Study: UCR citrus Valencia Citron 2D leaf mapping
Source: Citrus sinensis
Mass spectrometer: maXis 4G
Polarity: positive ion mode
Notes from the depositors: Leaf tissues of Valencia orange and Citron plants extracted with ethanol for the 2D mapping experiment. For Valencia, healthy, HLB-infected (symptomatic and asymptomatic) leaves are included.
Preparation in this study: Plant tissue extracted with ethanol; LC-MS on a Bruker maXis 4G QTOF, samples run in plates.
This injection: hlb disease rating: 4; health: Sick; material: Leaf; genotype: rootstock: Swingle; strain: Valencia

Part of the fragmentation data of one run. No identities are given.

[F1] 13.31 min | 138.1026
138.1046 999
110.0667 88
134.9815 75
118.9587 68
116.9752 65

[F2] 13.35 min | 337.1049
337.1038 999
190.9068 61
335.1402 50
174.9876 45
211.1727 42
97.1016 40
255.0572 37
311.1259 37
135.0018 35
178.9247 32
292.1758 32
291.1238 29
118.9707 28
202.1253 28
313.9550 28
308.0489 27
83.0862 25
151.0975 25
242.8502 24
256.1418 23
296.3365 23
335.2141 23
219.2092 21
334.3896 19
335.3069 17

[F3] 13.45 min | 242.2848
242.2869 999
184.8817 119
228.0396 98
201.9617 95
214.0649 85
210.8882 82
201.9051 79
126.0552 69
90.9754 66
87.9775 63
158.9666 63
225.1142 63
228.8882 63
141.9667 61
112.0749 58
228.0778 58
157.9759 53
201.0559 53
107.9661 50
119.0654 45
233.8983 40
206.1610 37
172.9794 34
182.0502 32

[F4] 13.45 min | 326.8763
158.9644 999
261.8914 725
90.9755 452
279.9082 324
259.0982 310
281.8969 251
243.8789 214
271.0976 210
251.9131 187
265.8854 182
325.3265 182
282.0646 173
262.8909 164
263.8829 164
302.9159 155
220.8735 150
183.0787 146
185.0672 141
284.0939 141
210.8899 137
304.6921 137
233.9006 128
284.9156 128
114.0138 114
191.8991 105
228.8941 105
269.1154 105
286.1111 105

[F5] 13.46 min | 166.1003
166.0984 999
124.0879 593
125.0846 157
83.0611 114
125.0671 81
120.9654 74
105.0716 71
124.0585 71
125.1101 71
136.9723 68
84.0830 66
123.0775 66
126.0544 63
149.0843 63
81.0724 61
82.9466 56
149.0750 53
80.9453 48
137.0998 48

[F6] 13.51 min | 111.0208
97.0105 999
88.0040 511
106.0148 283
80.0010 102
99.1380 72
109.0148 70
100.0187 65
98.0078 56

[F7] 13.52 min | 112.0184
97.0093 999
106.0156 893
98.0079 445
107.0138 408
109.0205 395
89.0015 312
88.0054 262
100.0142 123
105.9942 100
110.0141 90
112.0177 80
98.1277 70
102.9585 70
109.0963 60
98.9457 53

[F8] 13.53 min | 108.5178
108.5165 999
83.0613 861
90.6691 758
90.5214 689
98.9471 689
90.4376 551

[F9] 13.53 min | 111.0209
97.0098 999
106.0151 587
88.0052 478
109.0197 412
98.0072 137
102.9610 94
100.0105 71
105.9945 71
111.0176 64
85.0403 61

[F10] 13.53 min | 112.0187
97.0105 999
106.0147 579
107.0128 506
88.0044 431
100.0165 189
98.0071 182
110.0186 140
89.0015 127
108.0112 111
109.0230 104
102.9556 78
112.0210 73
109.9999 64
100.9489 55
86.0578 51
85.0381 47

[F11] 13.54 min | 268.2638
268.2656 999
226.2548 342
83.0861 215
240.2386 140
263.0128 136
208.2256 123
153.1348 118
185.0805 110
227.1445 101
118.9617 88
186.8918 88
227.2335 88
197.0591 83
200.0317 83
226.2272 61
210.1514 57
226.8340 53

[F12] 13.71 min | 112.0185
88.0015 999
106.0156 979
97.0080 920
98.0079 769
109.0199 421
112.0183 408
79.9939 322
107.0107 322
98.9739 210
100.9490 191
90.0008 184
79.0004 171
104.0191 171
110.0183 158
94.0430 151
88.0948 131

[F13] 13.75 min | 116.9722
116.9731 999
92.9526 175
110.9571 106

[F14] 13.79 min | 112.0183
107.0129 999
97.0108 764
109.0196 713
106.0151 627
98.0055 494
89.0029 450
88.0044 310
96.9851 125
101.0106 106
99.0080 98
100.0134 82
99.0874 63

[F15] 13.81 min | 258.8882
90.9766 999
243.0692 366
205.0535 345
257.1042 177
257.1417 127
227.0679 111
118.0217 99
229.0531 99
233.0641 90
128.0649 82
190.0683 82
175.0766 66
226.8889 66
230.0562 66
241.0751 66
91.9770 62
230.0755 62
201.0920 58
212.2019 45

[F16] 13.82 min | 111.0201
97.0085 999
106.0150 726
98.0061 175
89.0033 154
101.0106 85
107.0110 74
109.0191 69
88.0060 61
104.9538 56
84.0454 48

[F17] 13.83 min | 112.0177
97.0093 999
88.0048 776
98.0085 478
106.0135 269
109.0185 170
107.0123 167
89.0016 160
100.0104 124
108.0035 115
101.0105 111
110.0154 111
93.0022 108
83.0615 79
112.0199 72
101.0609 65

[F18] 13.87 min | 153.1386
153.1404 999
110.0694 101
111.0670 67
134.0711 65
124.0677 59
135.0654 59
110.0871 49
110.0534 44

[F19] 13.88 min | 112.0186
97.0107 999
98.0070 874
88.0053 829
107.0140 595
89.0055 400
101.0135 395
106.0161 320
110.0181 235
109.0234 195
102.9553 170
97.0919 120
85.0373 115
95.0434 95

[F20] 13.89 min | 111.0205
97.0106 999
106.0154 749
98.0075 324
88.0050 242
109.0202 160
89.0019 144
107.0114 109

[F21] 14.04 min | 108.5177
97.0132 999

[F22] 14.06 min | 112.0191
97.0103 999
98.0080 835
106.0159 830
109.0191 422
101.0113 400
88.0051 377
89.0022 218
90.0040 218
107.0116 155
100.0155 138
112.0182 124
110.0123 120
102.9586 75

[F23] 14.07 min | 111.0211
97.0088 999
106.0151 671
88.0041 233
111.0220 189
98.0086 168
100.0121 168
105.9965 109
109.0177 106
107.0158 95
89.0028 86
98.9566 74
102.9554 65
107.8783 53

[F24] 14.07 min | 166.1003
166.1000 999
124.0887 240
125.0829 180
83.0632 101
148.0839 66
80.9476 60
108.0613 51
120.9626 45
137.1095 43
126.0683 41
132.0825 41
87.0417 36
117.9537 34
150.0636 28

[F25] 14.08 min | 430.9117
226.9514 999
158.9649 356
90.9771 225
429.2885 160
428.3095 121
428.2257 112
429.1655 73
294.0056 65
388.1147 61
385.1041 58
82.9470 56
293.1869 56
206.8929 53
325.3356 51
260.9219 49
267.1848 49
330.3148 49
203.0563 46
410.9980 46
429.1161 44

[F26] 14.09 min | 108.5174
84.7033 999
98.5119 852
106.0551 793

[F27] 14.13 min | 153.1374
153.1378 999
150.0955 72
111.0635 67
110.0746 61
112.0370 61
135.0906 59
100.8605 49
112.0863 41
125.1094 31

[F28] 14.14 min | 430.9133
226.9509 999
294.9441 128
429.2993 108
158.9620 87
123.1026 64
90.9741 62
129.9742 60
205.0962 60
429.2350 56
192.8991 54
198.9580 54
227.9454 52
160.0297 50
275.0467 50
177.1136 46
203.0512 46
371.1669 46
428.2352 46
360.2163 44
91.9784 42
293.1369 42
320.8361 42
369.1158 42
428.3138 42

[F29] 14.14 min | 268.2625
268.2615 999
226.2560 488
170.0702 131
179.0715 111
169.0972 108
97.1031 98
227.2551 94
197.0848 91
212.1147 91
90.9782 87
125.1319 81
141.0750 77
81.0679 74
156.1684 74
250.0275 71
251.1252 71
253.1361 67
149.1299 54
211.0997 54

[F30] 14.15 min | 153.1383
153.1407 999
111.0917 94
111.0701 80
124.0874 74
125.0849 63
112.0876 41
113.0716 35

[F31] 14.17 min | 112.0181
97.0082 999
106.0146 735
107.0131 670
89.0049 425
98.0069 316
79.0009 226
100.0142 219
109.0209 206
99.0077 181

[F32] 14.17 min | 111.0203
97.0098 999
88.0071 662
89.0023 430
106.0133 368
98.0104 263
107.0117 135
78.9997 89
97.0517 89

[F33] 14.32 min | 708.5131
708.5112 999
607.3939 636
663.4592 636
495.2667 325
551.3290 320
439.2025 310
608.4018 213
664.4570 210
496.2667 116
552.3243 115
706.1440 103
705.4698 98
117.0938 97
383.1431 94
705.8115 94
184.8905 73
665.4709 68
384.1404 62
663.3895 52
572.9619 50
647.4970 50
200.9478 49
447.1216 44
664.3140 44
368.7867 43
440.2092 42
692.9958 42
251.0399 40

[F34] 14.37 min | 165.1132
165.1113 999
124.0856 682
148.0884 206
109.0872 144
80.9485 132
136.1079 107
149.0932 107
83.0576 95
84.0423 95
125.0801 95
146.0996 95
119.9739 82
135.9709 66
80.9354 45

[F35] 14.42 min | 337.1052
337.1046 999
82.9414 62
80.9490 51
226.9651 48
158.9653 45
270.9905 42
297.2442 42
256.2055 36
277.0808 36
277.9569 34
167.9212 32
237.1121 29
269.0443 29
216.1014 28
135.0046 26
335.2295 26
335.0832 25
254.8759 23
222.9969 17

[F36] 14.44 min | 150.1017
150.1006 999
82.9448 222
109.0758 154
110.0689 140
133.0764 129
132.0817 118
139.0835 115
117.0624 97
110.0852 86
107.9665 68
108.9024 68
134.0696 68
136.0930 64

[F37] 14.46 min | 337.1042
337.1051 999
132.9906 133
226.9562 90
302.0492 82
159.9796 59
147.0316 53
106.0376 51
107.9664 51
148.0027 49
266.9837 47
295.1670 47
184.8893 43
268.9955 43
164.0733 41
238.1347 41
307.1700 41
121.0898 37
135.0095 35
250.8473 35
335.2863 35
139.1529 33
203.0489 33
82.9435 31
158.9448 31
208.8819 27

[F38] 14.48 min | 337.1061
337.1062 999
252.8736 67
268.9654 62
335.1283 54
115.9600 44
237.1087 42
335.2432 42
135.0039 41
124.0814 37
269.0015 37
182.9837 34
204.9924 34
218.9185 31
107.9674 30
184.9812 30
226.1320 28
335.1667 28
266.0144 25
294.1595 25
138.0848 24
90.9770 23
316.3183 21
299.0880 20
294.2860 16

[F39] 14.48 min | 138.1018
138.1022 999
80.9476 44

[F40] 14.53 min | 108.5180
98.9494 999
97.0121 900
93.0571 466

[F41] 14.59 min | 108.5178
108.5169 999
98.0390 874

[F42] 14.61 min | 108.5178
97.0095 999
99.8960 915
105.0324 874
80.9430 624

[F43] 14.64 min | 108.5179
98.0158 999
97.0163 853
88.0043 370

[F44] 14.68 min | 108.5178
96.0100 999
98.0146 915
87.0032 627
106.0155 264
97.0097 216
88.0045 160
105.0144 86
77.9916 78
93.0081 67
100.0132 57
86.0068 48
97.9872 44

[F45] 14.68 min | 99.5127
97.0100 999
88.0050 368
98.0077 152
96.0094 122
87.0043 63
89.0028 50

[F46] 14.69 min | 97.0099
87.0047 999
76.0041 133
78.9372 110

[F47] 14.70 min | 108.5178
96.0097 999
87.0051 712
98.0126 346
105.0139 156
99.0125 75
95.0126 68
95.9884 68
77.9995 60
95.9193 44
104.0374 42

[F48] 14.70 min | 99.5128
97.0097 999
87.0059 474
88.0051 470
96.0105 456
98.0080 298
89.0008 110
89.9557 60
92.9536 55
80.9352 47
77.9988 41

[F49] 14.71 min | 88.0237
86.0069 999
77.0066 430
85.9726 333

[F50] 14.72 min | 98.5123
87.0046 999
96.0094 939
97.0100 533
77.9977 212
78.9992 73
95.9856 62
88.0069 54
86.0079 46

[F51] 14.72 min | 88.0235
86.0089 999
77.9878 761
